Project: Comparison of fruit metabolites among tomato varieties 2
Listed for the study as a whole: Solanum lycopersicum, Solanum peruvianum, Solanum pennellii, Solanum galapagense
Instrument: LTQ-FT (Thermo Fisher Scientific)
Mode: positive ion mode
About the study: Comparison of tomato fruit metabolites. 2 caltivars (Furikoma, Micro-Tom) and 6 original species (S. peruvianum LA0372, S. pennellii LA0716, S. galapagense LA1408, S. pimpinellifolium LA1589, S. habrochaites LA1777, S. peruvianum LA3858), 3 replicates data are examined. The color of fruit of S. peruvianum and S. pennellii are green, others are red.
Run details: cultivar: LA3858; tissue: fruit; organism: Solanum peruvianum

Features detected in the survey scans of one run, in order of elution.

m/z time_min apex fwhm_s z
553.599 55.08 3.8e4 45 -
810.379 55.11 2.4e4 9 2
415.449 55.11 2.2e4 24 -
553.937 55.11 1.7e4 5 -
376.050 55.13 6.0e3 39 -
1080.563 55.16 1.8e4 20 -
378.046 55.16 1.2e4 23 -
309.988 55.16 7.7e3 14 -
235.185 55.16 7.3e3 38 -
810.973 55.16 7.1e3 44 -
235.182 55.18 5.1e4 12 -
570.828 55.18 2.2e4 12 -
541.616 55.18 1.7e4 8 -
1217.566 55.21 2.7e4 70 -
1114.563 55.21 2.4e4 25 2
540.940 55.21 1.9e4 14 -
609.310 55.21 1.8e4 19 -
545.946 55.21 1.0e4 17 -
810.345 55.21 1.0e4 12 2
1217.555 55.28 2.0e4 14 -
811.385 55.28 1.3e4 9 -
610.314 55.28 4.4e3 18 -
810.880 55.36 1.2e4 15 -
265.954 55.38 8.2e4 17 -
553.263 55.38 5.1e4 43 -
570.327 55.38 2.5e4 41 -
313.993 55.38 1.9e4 15 -
811.441 55.38 1.6e4 11 -
811.903 55.38 1.5e4 46 -
830.397 55.38 1.1e4 52 -
309.001 55.38 9.9e3 24 -
308.978 55.38 8.2e3 20 -
1139.669 55.41 1.3e4 15 1
810.466 55.41 5.8e3 15 -
821.411 55.41 4.2e3 8 -
610.303 55.54 7.5e3 9 -
821.906 55.54 4.4e3 11 -
571.329 55.56 6.3e3 9 -
265.954 55.59 6.5e4 9 -
269.948 55.59 1.7e4 24 -
541.282 55.59 1.3e4 9 -
309.987 55.61 5.6e3 30 -
307.991 55.61 4.2e3 20 -
811.452 55.64 3.8e3 12 -
610.245 55.66 3.4e3 11 -
265.954 55.71 5.7e4 20 -
818.394 55.71 6.0e3 17 -
1118.732 55.74 1.4e4 38 -
625.278 55.74 8.8e3 26 -
811.887 55.74 7.6e3 15 -
1124.647 55.74 6.4e3 11 -
267.947 55.74 4.4e3 11 -
558.588 55.76 9.5e3 9 -
311.001 55.79 5.5e4 20 -
641.273 55.79 5.8e3 15 -
1102.707 55.82 5.0e4 54 1
236.184 55.82 3.8e4 15 -
810.434 55.82 2.7e4 26 -
1218.568 55.82 2.0e4 56 -
553.252 55.82 1.3e4 6 3
1114.557 55.82 1.3e4 24 -
1125.692 55.82 1.1e4 30 -
1140.657 55.84 1.5e4 8 -
312.000 55.84 3.5e3 18 -
811.383 55.87 1.3e4 12 -
579.272 55.87 8.8e3 15 -
1115.052 55.89 1.6e4 34 -
1123.641 55.89 8.7e3 34 -
376.040 55.92 4.8e4 18 -
378.037 55.94 5.8e4 8 -
553.268 55.97 3.0e4 15 -
553.933 55.97 1.4e4 50 -
611.278 55.99 9.9e3 47 -
1125.707 55.99 6.9e3 9 -
307.991 55.99 6.1e3 15 -
376.038 56.15 6.0e4 11 -
309.005 56.15 5.5e4 18 -
810.882 56.15 4.1e4 18 -
1114.565 56.15 1.1e4 25 -
1118.726 56.15 9.8e3 9 -
811.383 56.17 1.5e4 32 -
610.262 56.17 1.1e4 18 -
265.950 56.20 5.0e3 20 -
1118.740 56.22 1.1e4 31 -
1102.701 56.25 3.9e4 14 -
579.271 56.25 8.3e3 21 -
821.407 56.25 6.9e3 17 -
1217.505 56.25 4.7e3 23 -
380.033 56.27 1.9e4 24 -
570.330 56.32 2.0e4 40 -
1139.668 56.35 9.0e3 20 -
553.264 56.45 4.5e4 27 3
269.948 56.45 1.8e4 63 -
1495.762 56.45 1.0e4 18 -
540.604 56.45 8.5e3 15 -
810.968 56.45 5.9e3 9 -
265.954 56.48 6.8e4 14 -
267.951 56.48 6.0e4 40 -
1115.558 56.48 1.0e4 11 -
810.844 56.48 6.5e3 21 -
309.987 56.48 5.1e3 23 -
377.043 56.50 7.8e3 24 -
1114.573 56.55 7.4e3 14 1
811.449 56.55 5.2e3 9 -
1114.545 56.58 6.5e3 12 -
610.314 56.58 4.9e3 9 -
415.449 56.60 1.1e4 29 -
1116.073 56.60 5.5e3 11 -
810.377 56.63 1.8e4 14 -
610.263 56.63 1.2e4 9 -
1217.542 56.66 3.8e3 9 -
811.887 56.78 6.9e3 14 -
265.954 56.83 5.5e4 12 -
